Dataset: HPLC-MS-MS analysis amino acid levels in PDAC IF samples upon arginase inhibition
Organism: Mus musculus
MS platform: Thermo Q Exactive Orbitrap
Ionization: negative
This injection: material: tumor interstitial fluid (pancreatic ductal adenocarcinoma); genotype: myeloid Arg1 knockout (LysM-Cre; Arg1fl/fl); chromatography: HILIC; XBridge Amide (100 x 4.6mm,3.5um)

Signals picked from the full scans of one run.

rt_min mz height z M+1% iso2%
13.61 136.1011 1.3e4 - - -
13.64 89.0014 8.0e4 - - -
13.64 114.9361 3.5e4 - - -
13.64 130.0593 1.6e4 - - -
13.66 126.9051 2.5e5 - - -
13.66 142.9986 5.2e4 - - -
13.66 141.0248 1.9e4 - - -
13.66 312.8983 1.4e4 - - -
13.69 74.0249 4.5e5 1 2 -
13.69 105.0457 8.3e4 - - -
13.69 89.0468 8.0e4 - - -
13.69 89.0335 4.4e4 - - -
13.69 141.0113 4.0e4 - - -
13.72 144.0303 1.6e4 - - -
13.74 87.0091 5.4e5 - - -
13.74 89.0152 4.9e4 - - -
13.74 140.9717 1.8e4 - - -
13.74 100.0404 1.4e4 - - -
13.74 132.9002 1.3e4 - - -
13.77 98.9667 4.1e5 - - -
13.77 89.0022 1.0e5 - - -
13.77 88.8494 5.4e4 - - -
13.77 89.2011 5.2e4 - - -
13.77 114.9361 3.4e4 - - -
13.77 89.0529 3.4e4 - - -
13.77 61.9899 2.5e4 - - -
13.77 140.9861 1.9e4 - - -
13.77 155.0081 1.8e4 - - -
13.77 169.0872 1.4e4 - - -
13.82 88.9361 4.2e4 - - -
13.84 142.9986 4.0e4 - - -
13.84 119.0304 2.5e4 - - -
13.87 250.9816 5.1e5 - - -
13.87 252.9785 2.1e5 - - -
13.87 293.0285 1.5e5 1 11 38
13.87 278.0005 1.3e5 - - -
13.87 286.9119 1.2e5 - - -
13.87 235.9535 7.3e4 - - -
13.87 328.9591 6.8e4 - - -
13.87 320.0478 4.9e4 - - -
13.87 236.9528 4.8e4 - - -
13.87 330.9558 4.5e4 - - -
13.87 114.9363 4.3e4 - - -
13.87 254.9744 2.7e4 - - -
13.87 355.9782 2.2e4 - - -
13.87 140.9859 2.0e4 - - -
13.87 364.8895 1.5e4 - - -
13.90 89.0221 1.7e5 - - -
13.90 251.9805 5.4e4 - - -
13.90 155.0079 2.1e4 - - -
13.90 195.9058 1.4e4 - - -
13.92 89.0340 5.0e4 - - -
13.95 82.0414 1.6e4 - - -
13.97 141.0250 1.4e4 - - -
14.00 75.0089 4.2e5 - - -
14.00 130.0924 1.7e4 - - -
14.00 313.0042 1.4e4 - - -
14.02 88.9361 4.9e4 - - -
14.02 315.0416 4.3e4 - - -
14.02 115.0208 1.6e4 - - -
14.02 174.0409 1.6e4 - - -
14.02 133.0091 1.3e4 - - -
14.05 158.9952 1.8e4 - - -
14.08 89.0474 1.1e5 - - -
14.08 141.0624 1.9e4 - - -
14.10 320.9970 1.5e4 - - -
14.13 98.9667 3.9e5 - - -
14.13 105.0457 8.9e4 - - -
14.13 173.0455 1.4e4 - - -
14.15 89.0337 7.3e4 - - -
14.15 125.9003 4.5e4 - - -
14.15 90.0306 1.6e4 - - -
14.18 119.0253 3.5e4 - - -
14.18 157.0618 1.4e4 - - -
14.20 105.0457 9.2e4 - - -
14.23 98.9667 5.3e5 - - -
14.23 130.0510 1.6e5 - - -
14.23 89.0148 7.0e4 - - -
14.25 114.9363 3.2e4 - - -
14.28 75.0089 4.6e5 - - -
14.28 92.0346 1.8e5 - - -
14.28 88.8493 6.6e4 - - -
14.28 89.1999 6.1e4 - - -
14.28 194.9556 1.5e4 - - -
14.28 159.9654 1.4e4 - - -
14.30 332.9516 1.6e4 - - -
14.30 135.9451 1.5e4 - - -
14.30 294.9604 1.4e4 - - -
14.30 182.0095 1.4e4 - - -
14.30 202.9875 1.3e4 - - -
14.33 89.0334 4.8e4 - - -
14.33 89.0435 2.4e4 - - -
14.33 175.9533 1.8e4 - - -
14.33 62.0014 1.7e4 - - -
14.33 215.0329 1.5e4 - - -
14.33 362.7146 1.4e4 - - -
14.36 114.9362 4.0e4 - - -
14.36 236.9162 1.7e4 - - -
14.36 325.1844 1.4e4 - - -
14.38 119.0306 2.9e4 - - -
